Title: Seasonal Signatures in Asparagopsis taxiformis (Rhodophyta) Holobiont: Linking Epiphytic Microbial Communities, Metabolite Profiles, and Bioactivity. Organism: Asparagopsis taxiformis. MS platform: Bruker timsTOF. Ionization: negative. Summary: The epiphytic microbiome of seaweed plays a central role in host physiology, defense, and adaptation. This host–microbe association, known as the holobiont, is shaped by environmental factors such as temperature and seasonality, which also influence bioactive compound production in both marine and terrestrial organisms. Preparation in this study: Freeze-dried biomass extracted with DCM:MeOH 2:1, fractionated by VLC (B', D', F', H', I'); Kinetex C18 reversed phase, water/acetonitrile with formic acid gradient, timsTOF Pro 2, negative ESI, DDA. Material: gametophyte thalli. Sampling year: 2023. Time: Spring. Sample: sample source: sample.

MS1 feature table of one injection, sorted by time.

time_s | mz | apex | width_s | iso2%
10 | 308.884 | 1.1e3 | 4 | -
16 | 361.867 | 1.6e3 | 7 | -
17 | 235.906 | 1.5e3 | 12 | -
30 | 300.804 | 2.4e3 | 7 | -
33 | 284.895 | 2.8e3 | 8 | -
35 | 456.996 | 2.5e3 | 7 | -
35 | 343.038 | 1.6e3 | 7 | -
35 | 496.989 | 1.4e3 | 7 | -
37 | 188.972 | 1.9e3 | 9 | -
39 | 318.967 | 2.6e3 | 11 | -
39 | 316.952 | 2.4e3 | 6 | -
39 | 345.000 | 2.3e3 | 10 | -
39 | 131.003 | 2.1e3 | 13 | -
39 | 392.661 | 1.9e3 | 13 | -
39 | 302.990 | 1.6e3 | 7 | -
40 | 158.998 | 2.8e3 | 14 | -
40 | 290.972 | 1.7e3 | 8 | -
48 | 212.897 | 2.8e3 | 17 | -
50 | 271.845 | 2.4e3 | 45 | -
62 | 190.919 | 2.1e3 | 68 | -
63 | 322.862 | 1.2e3 | 5 | -
71 | 255.234 | 1.4e3 | 21 | -
71 | 718.316 | 1.2e3 | 11 | -
72 | 298.902 | 1.5e3 | 53 | -
75 | 164.940 | 1.1e3 | 9 | -
90 | 256.891 | 2.7e3 | 87 | -
95 | 337.741 | 2.4e3 | 74 | -
106 | 254.818 | 1.4e3 | 43 | -
106 | 200.874 | 1.3e3 | 16 | -
109 | 448.641 | 2.3e3 | 137 | -
115 | 200.874 | 1.6e3 | 18 | -
118 | 366.793 | 1.5e3 | 50 | -
119 | 404.725 | 2.8e3 | 46 | -
119 | 439.648 | 2.6e3 | 110 | -
120 | 116.951 | 1.6e3 | 24 | -
131 | 255.233 | 1.4e3 | 17 | -
141 | 332.818 | 1.6e3 | 32 | -
142 | 198.954 | 1.1e3 | 8 | -
143 | 166.898 | 2.9e3 | 82 | -
145 | 254.818 | 1.2e3 | 7 | -
146 | 426.694 | 1.8e3 | 42 | -
147 | 202.988 | 1.4e3 | 9 | -
148 | 176.937 | 1.3e3 | 23 | -
158 | 254.818 | 1.3e3 | 8 | -
165 | 428.828 | 1.3e3 | 6 | -
166 | 176.937 | 1.2e3 | 15 | -
177 | 218.007 | 1.1e3 | 8 | -
182 | 132.982 | 1.2e3 | 7 | -
185 | 388.835 | 2.4e3 | 86 | -
185 | 494.799 | 1.6e3 | 77 | -
185 | 285.880 | 1.6e3 | 22 | -
189 | 252.893 | 1.5e3 | 10 | -
190 | 305.876 | 1.7e3 | 41 | -
192 | 255.233 | 1.4e3 | 30 | -
194 | 322.863 | 2.2e3 | 201 | -
194 | 346.847 | 1.3e3 | 15 | -
197 | 264.926 | 2.2e3 | 131 | -
198 | 280.875 | 1.1e3 | 14 | -
202 | 235.906 | 3.0e3 | 84 | -
202 | 358.859 | 1.7e3 | 55 | -
206 | 306.898 | 2.2e3 | 128 | -
210 | 391.844 | 1.4e3 | 28 | -
213 | 198.954 | 1.6e3 | 93 | -
213 | 370.891 | 1.3e3 | 21 | -
217 | 338.862 | 1.9e3 | 44 | -
220 | 304.919 | 1.5e3 | 32 | -
222 | 346.847 | 1.7e3 | 59 | -
224 | 255.234 | 1.4e3 | 16 | -
225 | 280.874 | 1.5e3 | 5 | -
226 | 341.870 | 2.1e3 | 72 | -
233 | 391.844 | 1.1e3 | 10 | -
234 | 255.902 | 1.8e3 | 73 | -
234 | 364.874 | 1.5e3 | 38 | -
238 | 194.906 | 2.1e3 | 100 | -
239 | 308.885 | 2.1e3 | 88 | -
239 | 350.871 | 1.9e3 | 115 | -
240 | 338.861 | 1.6e3 | 10 | -
241 | 372.824 | 2.7e3 | 38 | -
243 | 410.826 | 1.3e3 | 9 | -
245 | 311.893 | 1.3e3 | 23 | -
247 | 262.908 | 2.1e3 | 126 | -
248 | 434.845 | 2.4e3 | 110 | -
250 | 370.891 | 1.6e3 | 11 | -
252 | 500.816 | 2.3e3 | 96 | -
252 | 144.976 | 2.0e3 | 85 | -
252 | 386.856 | 1.5e3 | 12 | -
252 | 246.930 | 1.2e3 | 11 | -
253 | 255.233 | 1.2e3 | 11 | -
255 | 291.897 | 1.8e3 | 69 | -
255 | 361.867 | 1.6e3 | 57 | -
255 | 410.826 | 1.2e3 | 15 | -
257 | 100.986 | 2.8e3 | 131 | -
257 | 414.849 | 1.2e3 | 16 | -
265 | 310.879 | 1.6e3 | 76 | -
265 | 174.993 | 1.2e3 | 9 | -
267 | 144.965 | 1.3e3 | 14 | -
268 | 437.194 | 1.9e3 | 19 | -
268 | 246.929 | 1.3e3 | 9 | -
270 | 512.586 | 1.8e3 | 13 | -
272 | 506.592 | 2.3e3 | 13 | -
